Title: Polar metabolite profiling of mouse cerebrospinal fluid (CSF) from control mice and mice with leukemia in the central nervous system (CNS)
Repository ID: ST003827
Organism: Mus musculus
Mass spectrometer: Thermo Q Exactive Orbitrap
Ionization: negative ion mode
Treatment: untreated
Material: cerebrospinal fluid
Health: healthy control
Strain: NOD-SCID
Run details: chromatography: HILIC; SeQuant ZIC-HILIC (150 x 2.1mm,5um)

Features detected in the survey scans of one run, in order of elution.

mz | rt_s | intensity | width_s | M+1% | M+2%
154.996 | 249 | 3.6e6 | 19 | - | -
138.968 | 249 | 2.0e6 | 19 | - | -
306.962 | 249 | 1.9e6 | 7 | - | -
156.001 | 249 | 1.2e6 | 10 | - | -
244.008 | 249 | 1.2e6 | 8 | - | -
399.961 | 249 | 1.2e6 | 15 | - | -
136.004 | 251 | 2.5e6 | 43 | - | -
202.987 | 251 | 1.6e6 | 10 | - | -
234.985 | 251 | 1.6e6 | 8 | - | -
243.985 | 251 | 1.4e6 | 13 | - | -
233.986 | 251 | 9.1e5 | 8 | - | -
258.089 | 252 | 3.0e6 | 9 | - | -
128.035 | 252 | 2.2e6 | 21 | - | -
394.916 | 252 | 2.2e6 | 9 | - | -
184.023 | 252 | 2.0e6 | 10 | - | -
91.700 | 252 | 1.6e6 | 24 | - | -
229.954 | 252 | 1.4e6 | 13 | - | -
262.983 | 254 | 2.4e6 | 8 | - | -
229.016 | 254 | 2.1e6 | 5 | - | -
310.978 | 254 | 1.8e6 | 16 | - | -
383.952 | 254 | 1.8e6 | 11 | - | -
286.972 | 254 | 1.6e6 | 5 | - | -
395.107 | 254 | 1.4e6 | 7 | - | -
395.177 | 255 | 4.3e6 | 13 | - | -
258.093 | 255 | 4.0e6 | 12 | - | -
305.979 | 255 | 2.6e6 | 6 | - | -
241.975 | 255 | 1.5e6 | 5 | - | -
354.967 | 255 | 1.4e6 | 8 | - | -
303.007 | 255 | 1.3e6 | 6 | - | -
307.128 | 255 | 1.2e6 | 8 | - | -
258.008 | 255 | 1.0e6 | 8 | - | -
198.002 | 257 | 2.8e6 | 13 | - | -
123.009 | 257 | 1.7e6 | 14 | - | -
395.023 | 257 | 1.6e6 | 21 | - | -
261.989 | 258 | 1.8e6 | 13 | - | -
460.905 | 258 | 1.6e6 | 5 | - | -
243.990 | 258 | 1.6e6 | 14 | - | -
177.979 | 260 | 2.7e6 | 8 | - | -
82.996 | 260 | 2.3e6 | 49 | - | -
88.106 | 260 | 2.1e6 | 30 | - | -
88.105 | 260 | 1.8e6 | 27 | - | -
233.977 | 260 | 1.8e6 | 7 | - | -
394.901 | 261 | 1.3e6 | 5 | - | -
181.992 | 262 | 4.1e6 | 36 | - | -
112.987 | 262 | 2.8e6 | 30 | - | -
323.981 | 262 | 1.0e6 | 8 | - | -
153.988 | 263 | 2.5e6 | 16 | - | -
302.015 | 263 | 2.2e6 | 5 | - | -
258.999 | 263 | 2.2e6 | 6 | - | -
226.009 | 263 | 1.7e6 | 9 | - | -
245.039 | 263 | 1.3e6 | 5 | - | -
258.089 | 265 | 2.5e6 | 6 | - | -
430.928 | 265 | 1.2e6 | 6 | - | -
258.004 | 266 | 4.5e6 | 17 | - | -
123.986 | 266 | 3.7e6 | 35 | - | -
194.011 | 266 | 2.5e6 | 17 | - | -
154.993 | 266 | 2.3e6 | 17 | - | -
156.001 | 266 | 1.9e6 | 8 | - | -
78.906 | 266 | 1.8e6 | 43 | - | -
303.984 | 266 | 1.2e6 | 8 | - | -
168.984 | 268 | 4.6e6 | 105 | - | -
395.181 | 268 | 3.1e6 | 6 | - | -
234.970 | 268 | 2.2e6 | 7 | - | -
339.960 | 268 | 1.2e6 | 5 | - | -
306.967 | 269 | 4.2e6 | 23 | - | -
257.959 | 270 | 3.5e6 | 14 | - | -
395.016 | 270 | 2.7e6 | 9 | - | -
82.996 | 270 | 2.1e6 | 6 | - | -
307.131 | 270 | 1.2e6 | 8 | - | -
201.002 | 271 | 3.6e6 | 32 | - | -
256.974 | 271 | 2.9e6 | 22 | - | -
243.985 | 271 | 2.2e6 | 8 | - | -
275.014 | 271 | 1.6e6 | 3 | - | -
235.978 | 271 | 1.5e6 | 11 | - | -
416.948 | 272 | 9.0e5 | 8 | - | -
230.995 | 273 | 2.7e6 | 17 | - | -
305.978 | 273 | 2.4e6 | 5 | - | -
262.983 | 273 | 2.4e6 | 6 | - | -
240.052 | 273 | 1.8e6 | 8 | - | -
395.047 | 273 | 1.6e6 | 6 | - | -
244.008 | 273 | 1.2e6 | 3 | - | -
306.842 | 273 | 1.0e6 | 11 | - | -
189.979 | 274 | 1.7e6 | 6 | - | -
94.996 | 276 | 3.0e6 | 27 | - | -
229.016 | 276 | 2.1e6 | 9 | - | -
812.923 | 277 | 3.4e6 | 8 | - | -
257.868 | 277 | 3.2e6 | 8 | - | -
123.056 | 277 | 2.9e6 | 8 | - | -
225.997 | 277 | 2.7e6 | 7 | - | -
75.009 | 277 | 2.4e6 | 11 | - | -
303.984 | 277 | 1.1e6 | 6 | - | -
426.952 | 277 | 1.1e6 | 8 | - | -
395.176 | 279 | 4.6e6 | 19 | - | -
177.979 | 279 | 3.1e6 | 13 | - | -
394.750 | 279 | 2.9e6 | 8 | - | -
87.009 | 279 | 2.2e6 | 6 | - | -
212.018 | 279 | 2.2e6 | 11 | - | -
124.987 | 281 | 3.5e6 | 51 | - | -
394.762 | 281 | 2.8e6 | 9 | - | -
201.997 | 281 | 2.2e6 | 6 | - | -
260.970 | 281 | 2.1e6 | 6 | - | -
416.947 | 281 | 2.1e6 | 6 | - | -
394.916 | 282 | 2.9e6 | 13 | - | -
229.016 | 282 | 2.5e6 | 8 | - | -
823.916 | 282 | 2.4e6 | 13 | - | -
202.987 | 282 | 2.4e6 | 10 | - | -
141.985 | 282 | 1.9e6 | 6 | - | -
108.004 | 282 | 1.7e6 | 8 | - | -
174.002 | 284 | 3.5e6 | 22 | - | -
128.035 | 284 | 2.8e6 | 35 | - | -
233.986 | 284 | 2.3e6 | 6 | - | -
303.006 | 284 | 1.4e6 | 6 | - | -
307.000 | 285 | 1.9e6 | 14 | - | -
310.978 | 285 | 2.2e6 | 5 | - | -
189.992 | 285 | 2.1e6 | 10 | - | -
395.023 | 285 | 1.7e6 | 10 | - | -
245.039 | 285 | 1.4e6 | 10 | - | -
322.989 | 287 | 1.2e6 | 10 | - | -
259.970 | 287 | 4.1e6 | 59 | - | -
101.024 | 287 | 3.9e6 | 22 | - | -
156.001 | 287 | 2.8e6 | 8 | - | -
94.996 | 287 | 2.8e6 | 25 | - | -
214.995 | 287 | 2.4e6 | 6 | - | -
78.906 | 287 | 2.1e6 | 36 | - | -
257.955 | 287 | 1.8e6 | 5 | - | -
261.592 | 288 | 1.4e6 | 103 | - | -
178.987 | 289 | 2.9e6 | 6 | - | -
134.007 | 289 | 2.8e6 | 32 | - | -
214.987 | 290 | 4.7e6 | 36 | - | -
111.994 | 290 | 4.0e6 | 24 | - | -
212.018 | 290 | 1.9e6 | 8 | - | -
91.700 | 290 | 1.8e6 | 16 | - | -
275.013 | 290 | 1.1e6 | 13 | - | -
307.004 | 291 | 2.7e6 | 14 | - | -
201.002 | 292 | 4.1e6 | 38 | - | -
234.970 | 292 | 2.3e6 | 7 | - | -
262.983 | 292 | 2.0e6 | 10 | - | -
198.002 | 293 | 4.2e6 | 32 | - | -
154.003 | 293 | 3.7e6 | 11 | - | -
156.996 | 293 | 2.8e6 | 6 | - | -
259.963 | 293 | 2.1e6 | 5 | - | -
395.016 | 294 | 2.9e6 | 36 | - | -
201.021 | 295 | 3.7e6 | 41 | - | -
154.994 | 295 | 2.7e6 | 11 | - | -
154.996 | 296 | 4.3e6 | 14 | - | -
225.997 | 296 | 3.4e6 | 19 | - | -
205.974 | 296 | 2.4e6 | 16 | - | -
394.909 | 296 | 2.3e6 | 5 | - | -
261.600 | 298 | 1.6e6 | 108 | - | -
111.994 | 298 | 3.6e6 | 19 | - | -
200.013 | 298 | 2.7e6 | 30 | - | -
228.008 | 298 | 1.7e6 | 8 | - | -
257.959 | 300 | 4.2e6 | 24 | - | -
232.986 | 300 | 3.6e6 | 10 | - | -
88.107 | 300 | 2.6e6 | 14 | - | -
243.985 | 300 | 2.5e6 | 12 | - | -
87.009 | 300 | 1.7e6 | 6 | - | -
791.000 | 301 | 3.7e6 | 19 | - | -
91.700 | 301 | 1.7e6 | 11 | - | -
123.986 | 303 | 4.2e6 | 32 | - | -
139.985 | 303 | 4.1e6 | 98 | - | -
212.984 | 304 | 3.8e6 | 59 | - | -
307.004 | 304 | 3.0e6 | 14 | - | -
259.963 | 304 | 2.0e6 | 16 | - | -
245.039 | 304 | 1.7e6 | 3 | - | -
791.018 | 306 | 4.5e6 | 32 | - | -
214.995 | 306 | 4.2e6 | 13 | - | -
322.989 | 306 | 1.9e6 | 8 | - | -
286.972 | 306 | 1.3e6 | 5 | - | -
261.990 | 308 | 2.8e6 | 3 | - | -
233.977 | 308 | 1.1e6 | 5 | - | -
395.996 | 309 | 4.2e6 | 9 | - | -
243.990 | 309 | 2.2e6 | 8 | - | -
234.985 | 309 | 1.5e6 | 8 | - | -
174.002 | 311 | 2.8e6 | 10 | - | -
88.107 | 311 | 2.7e6 | 13 | - | -
257.873 | 312 | 4.8e6 | 27 | - | -
177.979 | 312 | 3.8e6 | 33 | - | -
164.989 | 312 | 3.3e6 | 11 | - | -
154.996 | 312 | 3.1e6 | 13 | - | -
395.054 | 312 | 2.4e6 | 4 | - | -
245.039 | 312 | 1.5e6 | 21 | - | -
234.970 | 314 | 2.9e6 | 17 | - | -
233.977 | 314 | 1.8e6 | 5 | - | -
226.009 | 314 | 1.6e6 | 6 | - | -
164.018 | 316 | 3.8e6 | 41 | - | -
257.960 | 316 | 3.8e6 | 12 | - | -
198.002 | 317 | 4.4e6 | 10 | - | -
232.993 | 317 | 4.3e6 | 5 | - | -
111.994 | 319 | 2.5e6 | 11 | - | -
230.995 | 320 | 2.7e6 | 24 | - | -
228.979 | 322 | 4.6e6 | 30 | - | -
270.998 | 322 | 3.9e6 | 6 | - | -
259.963 | 322 | 2.9e6 | 3 | - | -
205.974 | 322 | 1.8e6 | 6 | - | -
154.994 | 323 | 1.9e6 | 8 | - | -
323.981 | 323 | 1.9e6 | 7 | - | -
307.004 | 325 | 2.8e6 | 25 | - | -
256.974 | 325 | 3.6e6 | 9 | - | -
200.013 | 325 | 2.4e6 | 6 | - | -
257.955 | 325 | 2.3e6 | 7 | - | -
286.972 | 325 | 1.1e6 | 5 | - | -
112.987 | 327 | 3.7e6 | 6 | - | -
201.021 | 327 | 3.5e6 | 41 | - | -
174.002 | 327 | 3.3e6 | 14 | - | -
175.010 | 328 | 4.6e6 | 35 | - | -
154.996 | 328 | 4.5e6 | 21 | - | -
124.987 | 328 | 3.7e6 | 21 | - | -
229.993 | 328 | 2.1e6 | 6 | - | -
302.015 | 328 | 1.7e6 | 6 | - | -
306.842 | 328 | 1.6e6 | 10 | - | -
258.999 | 328 | 1.5e6 | 6 | - | -
275.014 | 328 | 1.5e6 | 5 | - | -
303.006 | 328 | 1.1e6 | 8 | - | -
307.128 | 329 | 6.6e5 | 13 | - | -
395.008 | 330 | 4.5e6 | 103 | - | -
257.869 | 330 | 3.9e6 | 24 | - | -
88.107 | 330 | 3.2e6 | 35 | - | -
395.168 | 330 | 2.6e6 | 8 | - | -
244.008 | 330 | 2.0e6 | 8 | - | -
278.984 | 331 | 4.0e6 | 35 | - | -
123.986 | 331 | 2.5e6 | 17 | - | -
189.992 | 331 | 2.4e6 | 11 | - | -
228.008 | 331 | 1.8e6 | 11 | - | -
257.959 | 333 | 4.8e6 | 11 | - | -
395.016 | 333 | 2.9e6 | 27 | - | -
262.983 | 333 | 2.0e6 | 9 | - | -
307.000 | 334 | 2.2e6 | 14 | - | -
177.979 | 335 | 3.3e6 | 13 | - | -
154.003 | 335 | 3.1e6 | 16 | - | -
305.979 | 335 | 2.5e6 | 11 | - | -
309.993 | 335 | 1.7e6 | 5 | - | -
345.002 | 336 | 3.1e6 | 26 | - | -
395.995 | 336 | 4.4e6 | 15 | - | -
91.700 | 336 | 2.6e6 | 35 | - | -
257.934 | 336 | 1.8e6 | 6 | - | -
232.986 | 338 | 4.5e6 | 5 | - | -
88.105 | 338 | 3.9e6 | 79 | - | -
154.996 | 338 | 3.9e6 | 21 | - | -
394.878 | 338 | 2.4e6 | 4 | - | -
394.909 | 338 | 2.2e6 | 8 | - | -
261.989 | 338 | 2.0e6 | 13 | - | -
88.217 | 338 | 1.6e6 | 8 | - | -
323.981 | 338 | 1.2e6 | 6 | - | -
87.995 | 339 | 4.7e6 | 62 | - | -
258.090 | 339 | 3.2e6 | 12 | - | -
395.169 | 339 | 3.1e6 | 6 | - | -
214.995 | 339 | 2.9e6 | 8 | - | -
156.002 | 339 | 2.5e6 | 8 | - | -
348.012 | 340 | 1.7e6 | 10 | - | -
394.916 | 341 | 4.2e6 | 19 | - | -
232.993 | 341 | 3.5e6 | 5 | - | -
111.994 | 341 | 3.3e6 | 14 | - | -
201.002 | 341 | 2.6e6 | 16 | - | -
234.970 | 341 | 2.2e6 | 8 | - | -
226.009 | 341 | 1.7e6 | 6 | - | -
588.040 | 342 | 1.1e6 | 10 | - | -
174.002 | 342 | 2.6e6 | 11 | - | -
262.983 | 342 | 1.9e6 | 14 | - | -
233.977 | 342 | 1.5e6 | 10 | - | -
307.004 | 344 | 2.5e6 | 6 | - | -
168.984 | 344 | 4.0e6 | 13 | - | -
760.969 | 344 | 3.6e6 | 48 | - | -
395.996 | 344 | 3.3e6 | 10 | - | -
198.002 | 344 | 3.0e6 | 16 | - | -
214.987 | 344 | 3.0e6 | 10 | - | -
478.926 | 344 | 2.8e6 | 5 | - | -
561.991 | 344 | 2.2e6 | 8 | - | -
244.008 | 344 | 1.6e6 | 6 | - | -
232.993 | 346 | 3.8e6 | 4 | - | -
148.994 | 346 | 2.1e6 | 35 | - | -
232.986 | 346 | 2.0e6 | 7 | - | -
257.955 | 346 | 2.0e6 | 4 | - | -
78.906 | 346 | 1.7e6 | 8 | - | -
259.963 | 346 | 1.2e6 | 5 | - | -
689.028 | 346 | 1.1e6 | 8 | - | -
257.872 | 347 | 3.3e6 | 8 | - | -
319.004 | 347 | 2.2e6 | 18 | - | -
322.989 | 347 | 1.6e6 | 5 | - | -
394.825 | 348 | 1.1e6 | 3 | - | -
153.992 | 349 | 4.2e6 | 13 | - | -
164.989 | 349 | 2.0e6 | 5 | - | -
259.046 | 349 | 9.3e5 | 10 | - | -
396.934 | 350 | 1.0e6 | 8 | - | -
170.995 | 350 | 4.6e6 | 10 | - | -
245.030 | 350 | 3.0e6 | 37 | - | -
178.992 | 350 | 3.0e6 | 19 | - | -
394.750 | 350 | 2.1e6 | 7 | - | -
270.043 | 350 | 1.7e6 | 24 | - | -
310.977 | 350 | 1.3e6 | 11 | - | -
306.962 | 350 | 1.2e6 | 6 | - | -
306.055 | 350 | 9.5e5 | 3 | - | -
214.995 | 352 | 1.1e6 | 8 | - | -
94.981 | 354 | 4.1e6 | 27 | - | -
96.970 | 354 | 1.3e6 | 14 | - | -
273.006 | 354 | 1.3e6 | 11 | - | -
350.987 | 354 | 1.2e6 | 7 | - | -
323.981 | 354 | 9.5e5 | 8 | - | -
271.035 | 354 | 9.0e5 | 5 | - | -
394.908 | 355 | 1.6e6 | 7 | - | -
335.017 | 355 | 1.4e6 | 23 | - | -
120.067 | 355 | 1.3e6 | 17 | - | -
761.970 | 355 | 1.0e6 | 8 | - | -
241.035 | 357 | 2.0e6 | 16 | - | -
87.009 | 357 | 1.4e6 | 22 | - | -
274.000 | 357 | 1.2e6 | 6 | - | -
73.030 | 357 | 8.5e5 | 10 | - | -
689.027 | 357 | 6.7e5 | 5 | - | -
84.332 | 357 | 5.0e5 | 6 | - | -
130.087 | 358 | 3.8e6 | 21 | - | -
395.031 | 358 | 1.4e6 | 6 | - | -
140.035 | 358 | 1.1e6 | 10 | - | -
258.977 | 358 | 9.9e5 | 8 | - | -
286.919 | 358 | 5.6e5 | 3 | - | -
294.055 | 358 | 5.3e5 | 6 | - | -
197.977 | 360 | 1.4e6 | 10 | - | -
127.004 | 360 | 1.1e6 | 35 | - | -
262.983 | 360 | 7.9e5 | 4 | - | -
168.013 | 360 | 7.5e5 | 43 | - | -
153.992 | 361 | 2.2e6 | 14 | - | -
181.992 | 361 | 1.8e6 | 17 | - | -
135.056 | 361 | 1.2e6 | 17 | - | -
171.015 | 361 | 1.0e6 | 6 | - | -
226.018 | 361 | 9.1e5 | 3 | - | -
586.993 | 363 | 1.4e6 | 8 | - | -
139.023 | 363 | 7.3e5 | 13 | - | -
276.017 | 365 | 4.5e6 | 42 | 14 | -
625.952 | 365 | 2.2e6 | 59 | - | -
316.040 | 365 | 2.1e6 | 17 | - | -
246.023 | 365 | 1.7e6 | 32 | - | -
395.016 | 365 | 1.6e6 | 17 | - | -
395.039 | 365 | 1.2e6 | 9 | - | -
303.053 | 365 | 1.2e6 | 5 | - | -
126.986 | 365 | 6.1e5 | 8 | - | -
812.923 | 366 | 3.7e6 | 44 | - | -
426.938 | 366 | 3.4e6 | 4 | - | -
289.037 | 366 | 2.8e6 | 3 | - | -
395.995 | 366 | 2.6e6 | 11 | - | -
416.947 | 366 | 2.5e6 | 43 | - | -
247.063 | 366 | 2.1e6 | 16 | - | -
243.032 | 366 | 1.9e6 | 4 | - | -
108.004 | 366 | 1.2e6 | 16 | - | -
395.023 | 366 | 1.2e6 | 16 | - | -
217.987 | 366 | 1.1e6 | 11 | - | -
594.979 | 366 | 8.5e5 | 29 | - | -
395.046 | 366 | 8.3e5 | 5 | - | -
98.025 | 366 | 7.0e5 | 6 | - | -
271.035 | 366 | 6.6e5 | 10 | - | -
98.994 | 366 | 5.9e5 | 10 | - | -
399.961 | 366 | 5.4e5 | 7 | - | -
258.089 | 366 | 4.1e5 | 6 | - | -
689.027 | 367 | 5.7e5 | 21 | - | -
306.962 | 367 | 3.9e5 | 6 | - | -
626.954 | 368 | 6.3e5 | 54 | - | -
365.000 | 368 | 6.1e5 | 3 | - | -
244.008 | 368 | 4.9e5 | 8 | - | -
232.993 | 368 | 4.2e5 | 7 | - | -
395.941 | 369 | 1.4e6 | 18 | - | -
813.926 | 369 | 1.2e6 | 35 | - | -
260.046 | 369 | 5.2e5 | 10 | - | -
237.125 | 369 | 4.9e5 | 7 | - | -
302.015 | 369 | 3.8e5 | 8 | - | -
247.046 | 371 | 7.1e5 | 10 | - | -
372.958 | 371 | 4.9e5 | 16 | - | -
99.009 | 373 | 2.3e6 | 40 | - | -
166.054 | 373 | 6.3e5 | 52 | - | -
96.970 | 373 | 6.2e5 | 21 | - | -
395.053 | 373 | 6.1e5 | 6 | - | -
399.961 | 373 | 5.6e5 | 9 | - | -
246.042 | 373 | 5.0e5 | 6 | - | -
88.107 | 373 | 4.9e5 | 8 | - | -
245.015 | 374 | 3.7e6 | 40 | - | -
394.752 | 374 | 1.7e6 | 12 | - | -
277.009 | 374 | 1.7e6 | 39 | - | -
153.992 | 374 | 1.6e6 | 11 | - | -
395.172 | 374 | 1.5e6 | 17 | - | -
217.020 | 374 | 1.3e6 | 22 | - | -
149.046 | 374 | 6.8e5 | 10 | - | -
795.938 | 374 | 5.2e5 | 17 | - | -
310.977 | 374 | 4.8e5 | 6 | - | -
104.035 | 374 | 4.4e5 | 8 | - | -
203.083 | 376 | 2.3e6 | 16 | - | -
834.904 | 376 | 6.6e5 | 6 | - | -
587.996 | 376 | 4.5e5 | 5 | - | -
269.031 | 376 | 4.3e5 | 5 | - | -
366.971 | 376 | 3.8e5 | 17 | - | -
726.996 | 377 | 9.3e5 | 14 | - | -
151.051 | 377 | 5.1e5 | 11 | - | -
122.025 | 379 | 7.0e5 | 56 | - | -
112.988 | 379 | 6.6e5 | 21 | - | -
148.044 | 381 | 2.9e6 | 17 | - | -
154.058 | 381 | 1.9e6 | 21 | - | -
761.971 | 381 | 7.0e5 | 22 | - | -
199.991 | 381 | 4.9e5 | 10 | - | -
306.971 | 381 | 4.6e5 | 10 | - | -
253.036 | 381 | 3.9e5 | 5 | - | -
289.038 | 382 | 2.3e6 | 15 | - | -
98.743 | 382 | 1.8e6 | 16 | - | -
153.992 | 382 | 1.1e6 | 13 | - | -
394.916 | 382 | 7.0e5 | 10 | - | -
